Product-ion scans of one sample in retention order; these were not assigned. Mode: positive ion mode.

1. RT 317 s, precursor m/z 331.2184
149.0634=999  105.0365=318  150.0668=142  125.0999=77  97.1033=58  165.0598=53  121.0315=48  107.0876=41  106.0411=31

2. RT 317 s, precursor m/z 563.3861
563.3879=999  561.3531=103  227.1333=85  373.1957=48  261.1156=48  337.1082=36  125.0996=36  189.1154=34  415.2422=32  323.1918=30  397.2272=24  213.1178=17  171.1051=16  245.1442=16  353.2142=16  167.1132=15  299.0639=14  543.2974=14  165.0927=13  251.1337=13  338.1200=13  371.1874=13  105.0367=13  228.1355=12  393.2060=12  97.1041=12  353.1087=12  185.0848=12

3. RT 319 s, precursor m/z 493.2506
493.2509=999  491.2707=143  249.1165=58  285.0759=51  215.0248=47  267.0607=41  233.0851=39  105.0372=37  245.1481=33  229.1243=31  125.0978=30  197.0175=29  143.1111=28  490.2749=28  121.1024=28  183.1067=28

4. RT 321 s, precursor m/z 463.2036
463.2032=999  347.1145=195  149.0631=36  233.0830=35  348.1213=31  461.2975=21  125.0982=20  243.0886=19  461.2630=16  209.1228=15  461.2237=15  251.1290=15  261.1136=11  107.0879=11  171.1195=11  97.0678=10

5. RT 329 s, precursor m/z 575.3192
337.1126=999  261.1149=757  365.1435=255  338.1140=196  227.1328=152  335.0948=110  262.1173=109  125.0987=60  171.1057=60  573.3108=56  387.2094=55  366.1463=50  149.0625=40  369.1960=40  335.1858=38  189.1163=34  385.1976=32  337.2375=32  557.3096=32  228.1343=31

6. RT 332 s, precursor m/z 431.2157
133.0677=999  134.0713=121  429.2880=46  107.0863=45  297.1412=43  151.0808=39  105.0381=30

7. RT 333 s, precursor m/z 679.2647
365.1430=999  337.1110=513  366.1457=242  338.1142=102  385.1972=55  367.1481=37  365.1928=32

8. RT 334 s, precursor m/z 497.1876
497.1862=999  261.1130=474  381.1037=154  495.3018=135  277.0766=84  149.0628=82  495.2294=73  233.0800=68  285.0666=67  125.1000=61  209.1178=48  99.0456=48  215.0293=45  105.0369=45  163.0789=45  107.0836=44  133.0844=42  267.0583=41

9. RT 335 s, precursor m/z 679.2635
365.1429=999  337.1106=521  366.1472=194  338.1132=83  367.1492=39  363.1817=32

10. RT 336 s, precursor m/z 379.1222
379.1223=999  105.0358=186  149.0611=152  377.2406=94  215.0252=83  377.2023=71  197.0134=61

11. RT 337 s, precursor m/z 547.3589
337.1105=999  387.2436=274  338.1138=193  125.0981=177  545.3567=141  189.1164=141  233.0832=135  227.1315=119  171.1037=108  369.2324=106  359.2506=91  245.1426=82  261.1118=81  388.2477=77  217.1449=71  545.3200=70  234.0855=68  529.3502=59  339.1184=56  511.3402=54  143.1089=52  153.0956=45  107.0870=44  97.1020=44  335.2228=38  149.0615=35  307.1006=33  83.0905=33

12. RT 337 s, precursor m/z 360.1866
163.0778=999  105.0354=838  164.0826=112  215.0276=65  147.0482=58  133.1025=46  121.1034=44  245.0721=44  97.0683=40  173.1358=37  139.0409=34  149.0650=34

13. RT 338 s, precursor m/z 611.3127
611.3141=999  423.2064=213  437.2203=102  211.0982=59  227.1320=51  424.2131=49  609.3145=30  197.0829=30  337.1116=26  438.2259=25  365.1405=22  189.1153=21  415.2423=16  171.1028=15  401.2164=14  608.3310=14  425.2048=13  383.1917=13  213.1181=13  125.0979=12  249.1118=12  157.0894=12  267.1607=11  265.1466=11  443.2018=10  402.2302=9  437.1670=9  385.1741=9

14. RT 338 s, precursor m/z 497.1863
497.1863=999  261.1132=128  233.0840=88  381.0984=69  495.3031=44  149.0617=30  215.0272=25  267.0636=22  107.0884=21  133.0872=21  263.0835=19  382.1075=18  227.1309=18  303.0323=18  177.0903=17  137.0634=17  105.0371=17  163.1137=17  243.0665=17  123.0828=16  165.0957=16  137.0993=16  159.1211=15  157.0866=15

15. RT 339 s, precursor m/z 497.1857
497.1871=999  381.1000=230  233.0827=213  261.1145=51  382.1028=35  234.0836=25  149.0632=19  215.0268=19  105.0350=19  495.2961=17  305.1100=12  177.1160=11  125.0991=11  285.0678=11  157.0870=11  375.1472=10  123.0809=10  223.1352=10  151.1117=10  263.0864=9  127.0801=9  83.0876=8  189.1192=8  189.0181=7  235.0870=7  81.0714=7  99.0430=7  267.0690=7

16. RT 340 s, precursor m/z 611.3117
611.3149=999  337.1074=198  423.2046=194  609.3362=143  365.1420=132  369.1864=119  609.3943=101  227.1309=93  245.1477=93  399.0844=90  267.1648=88  371.2151=81  125.0971=78  111.0815=72  163.0782=72  437.2155=71  133.0895=71  367.1877=71  338.1159=67  417.0972=65  317.0722=62  399.1684=62  285.0718=59  261.1157=58  349.1497=53  373.2341=51  608.3644=51  321.1411=50

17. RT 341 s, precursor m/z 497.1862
497.1870=999  233.0826=365  381.1009=338  382.1042=70  234.0859=44  277.0743=32  261.1157=32  149.0631=14  305.1038=13

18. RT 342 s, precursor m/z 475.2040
149.0619=999  105.0360=372  163.0787=203  150.0653=135  473.3157=117  257.1036=95  429.3478=90  149.0264=74  473.2606=73  261.1150=68  193.0870=62  161.0371=60  361.1306=60  355.1714=56  415.1934=53  215.0275=53  233.0788=44  93.0719=43  430.3499=42  472.3112=41  131.0880=37  125.0978=37  411.3270=36  133.0674=34  163.1117=33  285.0710=33  137.1010=32  106.0411=32

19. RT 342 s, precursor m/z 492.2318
149.0625=999  233.0826=363  163.0765=265  381.1003=235  105.0360=226  277.0729=132  150.0646=112  149.0269=105  489.2927=90  489.2557=73  164.0816=72  193.0887=65  334.0973=53  129.0545=45  193.0560=40  106.0376=40  261.1149=40  263.0851=39  371.2079=38  247.0873=35  285.0648=35  117.0934=34  153.0931=33  313.1008=33  490.2935=32  283.1638=32  189.1654=31

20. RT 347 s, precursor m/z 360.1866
163.0783=999  105.0354=778  121.0313=191  164.0798=108  179.0712=98  106.0391=66  93.0718=49  121.1014=47  175.1134=40  133.1042=38  215.0252=37  149.0606=36  227.0604=34  119.0893=33  135.1207=31

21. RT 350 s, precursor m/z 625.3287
622.0375=999  625.3286=879  623.0394=260  437.2202=228  540.0135=120  211.0964=89  438.2239=72  227.1313=72  477.9937=50  558.0267=40

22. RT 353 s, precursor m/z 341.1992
105.0352=999  163.0780=977  341.1977=129  164.0815=94  259.1735=87  106.0383=59  149.0615=49  109.1032=44  261.1864=40  141.0956=39  215.0250=39  95.0847=36  212.9890=33  245.0697=32

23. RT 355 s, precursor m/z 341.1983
105.0350=999  163.0783=834  341.1993=216  285.1327=75  164.0778=53  133.1022=36  109.1038=33  137.0995=31

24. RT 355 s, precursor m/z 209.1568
105.0353=999  209.1575=549  149.0617=469  194.1321=189  95.0513=179  179.1082=172  77.0414=114  180.1123=65  107.0874=52  133.1001=48  119.0893=45  84.9606=41

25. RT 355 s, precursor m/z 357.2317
105.0356=999  163.0779=939  121.0299=519  179.0735=322  83.0870=180  355.2870=151  111.0819=95  357.2347=93  95.0883=88  135.1192=76  133.1045=67  149.0623=65  106.0397=62  157.0875=62  215.0238=60  109.1012=54  139.0782=54  164.0871=53  355.2462=49  107.0857=46  231.1001=41

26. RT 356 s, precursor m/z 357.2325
163.0780=999  105.0351=608  121.0302=471  179.0724=241  355.2882=133  95.0521=78  83.0871=65  197.0153=63  149.0609=58  180.0752=53  147.0836=51  229.0801=48  133.0650=46

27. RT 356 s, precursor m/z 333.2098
149.0616=999  105.0349=255  150.0652=103  333.2075=64

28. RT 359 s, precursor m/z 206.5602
105.0357=999  197.0137=662  179.0037=352  150.9860=237  95.0504=228  77.0392=188  160.9939=170  168.9981=132  106.0384=75  198.0159=53  132.9763=42  56.9683=35  117.0007=35  169.9999=33

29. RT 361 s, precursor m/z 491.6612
334.1003=999  149.0616=625  105.0349=396  475.1118=289  371.0844=126  335.1036=125  215.0251=110  389.0954=91  285.0681=88  476.1155=83  197.0146=70  150.0650=67  267.0575=60  179.0038=36  345.0695=34  106.0384=32

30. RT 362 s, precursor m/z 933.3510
619.2319=999  620.2349=361  637.2419=113  621.2337=109  469.0528=90  638.2465=40

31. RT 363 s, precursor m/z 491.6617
334.1004=999  149.0616=684  105.0349=427  475.1120=306  371.0851=133  215.0252=127  335.1040=122  285.0680=106  389.0954=101  476.1155=87  267.0579=73  197.0146=73  150.0652=70  179.0040=43  106.0382=36  345.0689=34

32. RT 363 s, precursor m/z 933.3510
619.2321=999  620.2347=354  637.2423=112  621.2345=108  469.0532=90  638.2463=35

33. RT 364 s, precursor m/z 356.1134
149.0614=999  105.0351=431  215.0260=104  311.0832=53  197.0148=49  150.0641=47  179.0043=40  285.0674=32

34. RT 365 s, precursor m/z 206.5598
105.0363=999  197.0149=609  179.0044=302  150.9857=225  95.0504=187  77.0386=120  168.9964=110  160.9920=103  184.0071=79  106.0408=78  151.9879=67  165.9957=52  132.9762=45  155.0413=41

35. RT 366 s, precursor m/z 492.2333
334.1005=999  149.0615=652  105.0347=436  475.1113=272  371.0841=131  335.1036=111  215.0252=105  389.0952=96  285.0679=94  476.1163=81  150.0652=72  267.0576=68  197.0146=64  373.2297=48  355.2202=41  106.0392=37  179.0037=35  345.0692=32

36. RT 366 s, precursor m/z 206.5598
105.0356=999  197.0144=645  179.0020=331  95.0499=271  150.9871=260  168.9971=173  77.0394=164  160.9913=142  106.0403=68  56.9683=61  117.0054=50  151.9912=49

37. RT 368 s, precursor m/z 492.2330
334.1005=999  149.0614=662  105.0349=388  475.1103=325  371.0850=131  215.0257=121  335.1027=113  285.0687=108  389.0936=94  476.1150=87  197.0145=74  267.0579=73  150.0648=53  106.0386=42  179.0029=33  345.0690=32  336.0991=31

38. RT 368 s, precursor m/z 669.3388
373.2311=999  371.2145=460  391.2396=333  374.2338=239  669.3340=217  353.2027=152  355.2191=148  353.0834=146  667.3209=131  337.1092=128  389.2225=128  149.0613=120  338.1110=100  261.1060=90  372.2192=89  275.1220=59  354.0845=48  229.0777=46  243.0962=44  369.2002=41  399.0786=40  359.2165=39  375.2394=38  392.2456=38  396.2451=34  231.0895=33  354.1990=33  479.2010=32

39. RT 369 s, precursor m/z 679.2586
365.1394=999  337.1079=538  366.1430=233  338.1101=101

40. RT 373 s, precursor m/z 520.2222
184.0748=999  149.0612=672  105.0347=96  185.0781=69  150.0651=54  125.0010=47  193.0865=40

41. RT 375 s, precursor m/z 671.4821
373.2301=999  391.2399=378  355.2199=226  669.3359=218  374.2330=193  392.2428=85  371.2103=78  337.1063=56  671.4854=54  338.1138=47  356.2239=46  149.0603=44  163.0770=41  372.2168=32  396.2451=31

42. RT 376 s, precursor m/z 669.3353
511.1682=999  373.2292=963  233.0711=822  371.2126=810  337.1075=758  215.0623=337  247.0889=314  512.1744=305  391.2398=292  355.2180=273  353.1986=262  525.1821=245  667.3199=221  389.2234=210  669.3349=210  229.0771=207  374.2334=195  338.1086=158  369.1963=154  372.2183=144  373.1884=118  353.1670=116  649.3134=115  261.1028=107  353.0795=105  149.0605=102  667.4488=99  163.0763=83

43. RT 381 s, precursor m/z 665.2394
351.1225=999  337.1063=487  352.1264=209  338.1102=115  369.1978=40  353.1309=31

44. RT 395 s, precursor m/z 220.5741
215.0240=999  105.0348=846  197.0129=522  150.9848=380  179.0033=380  168.9956=252  95.0488=194  160.9922=181  216.0262=86  77.0386=79  212.9861=75  148.9916=60  106.0374=58  117.0003=50  191.0168=42  151.9874=41  198.0158=39  166.9992=38  209.0270=37  187.0056=33

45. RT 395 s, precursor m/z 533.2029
503.1394=999  362.1290=880  105.0338=812  163.0760=688  504.1420=318  521.1496=138  215.0237=111  363.1323=102  399.1124=96  164.0798=92  106.0375=71  197.0127=68  505.1443=55  359.0799=47  179.0036=46  522.1541=36

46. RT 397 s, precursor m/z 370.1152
105.0337=999  163.0763=379  253.0176=183  212.9848=92  209.0267=88  106.0364=82  150.9851=72  95.0496=64  168.9955=64  357.0386=42  148.9910=38  191.0166=32  164.0791=31

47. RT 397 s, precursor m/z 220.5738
215.0237=999  105.0350=817  197.0125=621  150.9849=418  179.0024=361  95.0497=232  168.9945=226  160.9928=188  209.0271=119  106.0393=94  216.0264=77  212.9850=62  202.0169=58  151.9883=55  117.0019=54  200.9817=49  169.9990=45  148.9909=43  77.0414=41  81.0349=38  126.9868=36  130.9799=36

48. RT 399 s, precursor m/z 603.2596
365.1367=999  261.1092=671  337.1057=257  366.1414=202  262.1160=137  601.3669=66  149.0616=59  409.0568=52  338.1091=51  365.0822=47  227.1281=43  133.0869=39  355.2194=38  135.1178=37  249.1530=36  409.3528=35  245.1379=33  367.1439=33  425.3424=33  600.3640=32  335.2180=32  327.1822=30

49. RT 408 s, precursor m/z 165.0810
105.0352=999  95.0494=367  77.0394=240  106.0389=132  96.0533=32

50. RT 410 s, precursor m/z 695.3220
163.0756=999  353.1765=943  677.3112=799  335.1655=460  415.0840=396  311.0573=358  678.3155=353  105.0334=313  354.1795=203  369.1946=201  695.3278=178  164.0789=155  253.0152=154  693.4740=150  595.1996=147  469.0901=136  397.0764=135  337.1665=130  351.1808=128  336.1695=107  679.3176=105  133.0868=103  293.0474=88  416.0882=83  312.0587=80  365.1355=78  352.1831=62  387.2053=62

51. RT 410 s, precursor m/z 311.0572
149.0594=999  105.0329=524  215.0235=118  150.9813=89  81.0716=82  209.0262=66  253.0159=65  212.9842=57  123.0795=55  95.0494=52  83.0861=45  95.0842=41  121.1015=41  197.0105=40  109.0962=39  168.9956=39

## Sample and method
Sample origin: Homo sapiens
Mass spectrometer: maXis
Preparation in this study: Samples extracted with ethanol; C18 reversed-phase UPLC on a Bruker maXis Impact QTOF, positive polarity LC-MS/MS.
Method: C18 RP-UPLC maXis Impact positive mode
Material: oral cavity swab
Clinical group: healthy late preterm infant
Keywords: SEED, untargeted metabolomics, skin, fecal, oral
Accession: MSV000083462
